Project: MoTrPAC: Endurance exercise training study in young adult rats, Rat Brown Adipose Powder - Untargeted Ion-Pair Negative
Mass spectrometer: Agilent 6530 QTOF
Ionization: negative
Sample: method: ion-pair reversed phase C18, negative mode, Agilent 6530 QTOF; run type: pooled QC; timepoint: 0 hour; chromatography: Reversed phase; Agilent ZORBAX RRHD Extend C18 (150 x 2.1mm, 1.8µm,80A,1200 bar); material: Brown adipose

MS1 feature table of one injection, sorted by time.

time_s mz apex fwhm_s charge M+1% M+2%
731 899.731 2.4e3 18 - - -
731 978.693 2.2e3 7 - - -
732 310.905 6.8e3 18 - - -
732 480.860 4.3e3 32 - - -
732 243.900 3.4e3 21 - - -
733 234.977 2.5e3 21 - - -
734 565.838 6.3e3 30 - - -
734 119.036 2.2e3 8 - - -
734 424.050 2.1e3 7 - - -
735 389.242 3.9e3 9 1 30 -
736 1069.685 1.8e3 21 - - -
737 735.792 4.7e3 57 - - -
737 430.330 3.5e3 7 1 35 -
737 386.230 2.7e3 7 - - -
737 427.355 2.3e3 5 - - -
737 1154.663 2.2e3 9 - - -
738 380.281 1.9e3 5 - - -
739 242.176 2.0e3 4 - - -
739 276.996 1.9e3 7 - - -
740 990.725 4.0e3 12 - - -
740 1075.702 3.2e3 53 - - -
740 644.089 1.8e3 35 - - -
741 210.150 6.2e3 6 1 21 -
741 650.815 5.6e3 23 - - -
741 820.769 4.1e3 41 - - -
741 343.260 3.0e3 6 - - -
742 408.056 6.3e3 6 1 17 48
742 1160.679 2.2e3 59 - - -
742 311.123 2.2e3 6 - - -
742 405.081 1.9e3 6 - - -
746 1088.064 2.0e3 6 - - -
747 924.125 3.7e3 7 1 29 -
747 1009.102 3.0e3 7 - - -
747 1094.081 2.6e3 6 - - -
747 1003.084 2.4e3 6 - - -
747 748.155 2.3e3 5 - - -
747 1173.041 2.3e3 7 - - -
747 918.109 2.0e3 7 - - -
747 833.130 1.8e3 6 - - -
748 839.149 2.5e3 6 - - -
749 309.000 2.1e3 12 - - -
750 569.026 1.8e3 9 - - -
751 445.028 1.8e3 9 - - -
752 905.747 3.5e3 52 - - -
752 637.030 1.8e3 11 - - -
753 455.022 1.9e3 9 1 38 -
753 505.017 1.8e3 14 - - -
754 387.023 2.4e3 32 - - -
757 453.020 1.8e3 6 - - -
758 512.269 5.1e3 6 1 39 -
758 437.025 2.5e3 12 - - -
758 559.036 2.2e3 6 - - -
759 484.376 3.0e3 7 - - -
761 433.010 2.2e3 5 - - -
761 373.010 2.1e3 18 - - -
762 529.024 2.4e3 10 - - -
762 627.027 2.4e3 14 - - -
762 647.028 1.9e3 8 - - -
763 525.282 3.5e3 6 - - -
763 526.286 2.0e3 5 - - -
764 573.037 2.4e3 14 - - -
764 343.261 2.2e3 8 - - -
764 616.291 2.1e3 7 - - -
764 437.018 1.9e3 8 - - -
764 669.031 1.8e3 12 - - -
764 392.188 1.8e3 6 - - -
765 329.192 3.2e3 6 - - -
765 330.194 2.6e3 6 - - -
765 417.015 2.1e3 8 - - -
766 621.044 2.2e3 8 - - -
766 479.017 2.2e3 11 - - -
767 497.023 2.8e3 14 - - -
768 481.020 2.7e3 14 - - -
768 161.914 2.4e3 75 - - -
768 406.209 2.1e3 5 - - -
769 541.036 3.0e3 20 - - -
769 573.030 2.9e3 6 - - -
769 447.024 2.6e3 27 - - -
769 639.029 2.6e3 14 - - -
769 557.036 2.6e3 5 - - -
769 477.027 2.0e3 27 - - -
769 457.020 1.9e3 7 - - -
769 351.009 1.8e3 20 - - -
770 589.035 3.4e3 12 - - -
770 455.023 3.1e3 8 - - -
770 431.288 3.0e3 7 - - -
770 375.005 1.8e3 15 - - -
771 475.028 2.6e3 13 - - -
771 421.009 2.4e3 17 - - -
771 305.021 2.0e3 35 - - -
771 409.004 2.0e3 21 - - -
772 531.030 3.7e3 8 - - -
772 495.024 2.9e3 22 - - -
772 741.041 2.9e3 12 - - -
772 483.025 2.7e3 22 - - -
772 405.017 2.2e3 36 - - -
772 425.338 2.1e3 8 - - -
772 507.376 2.0e3 7 - - -
772 514.027 1.8e3 25 - - -
773 625.030 2.9e3 19 - - -
